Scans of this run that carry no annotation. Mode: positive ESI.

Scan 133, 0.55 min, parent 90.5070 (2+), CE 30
strong (>30%): 72.081
medium (5-30%): 73.085 70.066

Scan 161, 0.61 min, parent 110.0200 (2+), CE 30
strong (>30%): 96.010 87.004
medium (5-30%): 131.974 113.964 98.512 97.010
weak (<5%): 88.004 87.506 82.066 69.070 68.050

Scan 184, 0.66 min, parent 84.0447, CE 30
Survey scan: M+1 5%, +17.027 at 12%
strong (>30%): 84.045
medium (5-30%): 56.050
weak (<5%): 55.055

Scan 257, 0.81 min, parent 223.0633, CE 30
strong (>30%): 149.023
medium (5-30%): 200.972 177.956 165.054 155.974 57.071
weak (<5%): 167.034 156.982 150.027

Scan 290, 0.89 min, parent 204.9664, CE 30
strong (>30%): 149.023 57.071

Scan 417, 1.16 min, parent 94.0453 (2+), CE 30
strong (>30%): 80.035 71.030
medium (5-30%): 82.537 80.535 72.028 71.530 68.527 59.522
weak (<5%): 100.025

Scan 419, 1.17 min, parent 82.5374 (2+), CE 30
strong (>30%): 80.035 71.030
medium (5-30%): 100.025 82.537 80.535 72.028 71.530 68.527 59.522
weak (<5%): 60.022 58.998

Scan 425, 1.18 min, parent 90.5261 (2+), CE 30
strong (>30%): 80.035 76.516 71.030 56.966
medium (5-30%): 100.025 88.023 85.521 82.537 79.018 72.081 68.527 67.510 59.522
weak (<5%): 58.505

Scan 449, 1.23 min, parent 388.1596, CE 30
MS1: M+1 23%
strong (>30%): 253.019
medium (5-30%): 309.081 276.036 254.021 235.008
weak (<5%): 250.938

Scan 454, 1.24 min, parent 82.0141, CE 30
strong (>30%): 80.035 71.030
weak (<5%): 58.998

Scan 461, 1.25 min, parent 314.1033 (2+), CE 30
strong (>30%): 162.076
medium (5-30%): 163.079 144.065 142.026 124.016 109.029 81.034 72.045 62.061
weak (<5%): 127.039 126.055

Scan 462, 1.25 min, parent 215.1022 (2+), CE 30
strong (>30%): 366.166 152.070 102.092 84.081
medium (5-30%): 367.169 350.144 349.139 293.150 217.074 206.087 205.103 198.061 197.077 187.093 183.587 175.575 175.073 160.584 158.027 156.102 156.076 152.572 143.065 141.000 127.112 109.101 82.066 74.097 74.024
weak (<5%): 259.144 239.087 234.082 192.978 188.076

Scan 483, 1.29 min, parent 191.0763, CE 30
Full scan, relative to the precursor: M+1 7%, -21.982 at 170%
strong (>30%): 191.077
weak (<5%): 149.023 132.065 130.086 122.925 84.081 60.081

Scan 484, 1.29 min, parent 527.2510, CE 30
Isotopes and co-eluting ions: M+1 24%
strong (>30%): 191.077
medium (5-30%): 359.163 207.050
weak (<5%): 223.025

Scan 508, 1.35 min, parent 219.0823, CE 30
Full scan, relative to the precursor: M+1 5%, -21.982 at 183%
strong (>30%): 219.082 177.061 159.050
medium (5-30%): 86.993 62.982
weak (<5%): 202.056

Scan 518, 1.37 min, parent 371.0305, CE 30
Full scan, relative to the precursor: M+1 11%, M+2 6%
strong (>30%): 235.056
medium (5-30%): 236.059 219.082 197.101

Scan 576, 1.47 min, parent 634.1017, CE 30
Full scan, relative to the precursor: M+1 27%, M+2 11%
strong (>30%): 251.036 134.045 126.022
medium (5-30%): 259.059 133.061

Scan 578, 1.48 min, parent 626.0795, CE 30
strong (>30%): 251.036 126.022
medium (5-30%): 376.030 288.074 270.064 252.107 252.071 234.097 234.061 184.073

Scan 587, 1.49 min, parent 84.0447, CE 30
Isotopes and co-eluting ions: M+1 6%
strong (>30%): 84.045 56.050

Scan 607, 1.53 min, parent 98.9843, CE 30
strong (>30%): 98.984
weak (<5%): 69.034 58.029

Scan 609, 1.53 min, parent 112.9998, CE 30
strong (>30%): 113.000
weak (<5%): 98.984 96.008 86.072 70.066 70.029 68.050

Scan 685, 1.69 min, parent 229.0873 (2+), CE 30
strong (>30%): 211.940 205.927 187.917 186.106 185.098 169.097 169.060 60.081
medium (5-30%): 251.042 229.087 210.933 207.093 206.890 188.925 183.113 170.064 155.561 151.050 127.033 126.025 125.017 116.071 114.067 110.072 97.040 93.557 84.081 70.066 59.074 58.066
weak (<5%): 226.065 212.091 185.600 115.551 92.676 72.081

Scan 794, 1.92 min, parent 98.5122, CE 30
strong (>30%): 87.004 81.070 79.055 71.050 70.066
medium (5-30%): 96.009 56.966 53.039

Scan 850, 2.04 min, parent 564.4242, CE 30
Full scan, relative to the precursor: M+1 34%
strong (>30%): 180.880 116.962 97.028 77.028

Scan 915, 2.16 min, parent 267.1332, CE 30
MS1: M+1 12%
strong (>30%): 136.062

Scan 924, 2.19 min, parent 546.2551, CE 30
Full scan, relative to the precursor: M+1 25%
strong (>30%): 136.062
medium (5-30%): 268.103

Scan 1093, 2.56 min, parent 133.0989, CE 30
strong (>30%): 86.097
medium (5-30%): 87.100 69.070

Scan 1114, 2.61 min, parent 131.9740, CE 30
strong (>30%): 86.097
medium (5-30%): 69.070

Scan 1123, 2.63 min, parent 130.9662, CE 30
strong (>30%): 86.097
medium (5-30%): 84.045 69.070

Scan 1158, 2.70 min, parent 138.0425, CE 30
strong (>30%): 119.035 110.035 94.040 81.070

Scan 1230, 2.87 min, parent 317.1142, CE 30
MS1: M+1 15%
strong (>30%): 190.987 187.849 161.037 102.901 102.092 70.066

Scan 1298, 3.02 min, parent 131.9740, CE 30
strong (>30%): 86.097

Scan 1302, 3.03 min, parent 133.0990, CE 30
strong (>30%): 86.097
medium (5-30%): 87.100

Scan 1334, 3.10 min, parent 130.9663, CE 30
strong (>30%): 86.097
medium (5-30%): 84.045

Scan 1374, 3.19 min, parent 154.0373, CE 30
strong (>30%): 110.035
medium (5-30%): 136.014 128.045 113.964 111.038

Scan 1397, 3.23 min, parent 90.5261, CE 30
strong (>30%): 72.081
medium (5-30%): 73.085 56.966
weak (<5%): 70.066

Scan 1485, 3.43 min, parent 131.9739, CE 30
strong (>30%): 86.097

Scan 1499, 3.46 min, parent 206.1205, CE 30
strong (>30%): 149.023 57.071
medium (5-30%): 150.026 147.047 58.074

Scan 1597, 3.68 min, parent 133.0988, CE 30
strong (>30%): 86.097
medium (5-30%): 87.100 69.070

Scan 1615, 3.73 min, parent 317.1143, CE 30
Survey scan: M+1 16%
strong (>30%): 225.832 86.097 73.898

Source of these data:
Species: Mus musculus
Instrument: Thermo Q Exactive Orbitrap
Treatment: unilateral ischemia-reperfusion (UIR)
Time: day 21 after surgery
Strain: C57BL/6
Material: kidney
Method: positive mode
Run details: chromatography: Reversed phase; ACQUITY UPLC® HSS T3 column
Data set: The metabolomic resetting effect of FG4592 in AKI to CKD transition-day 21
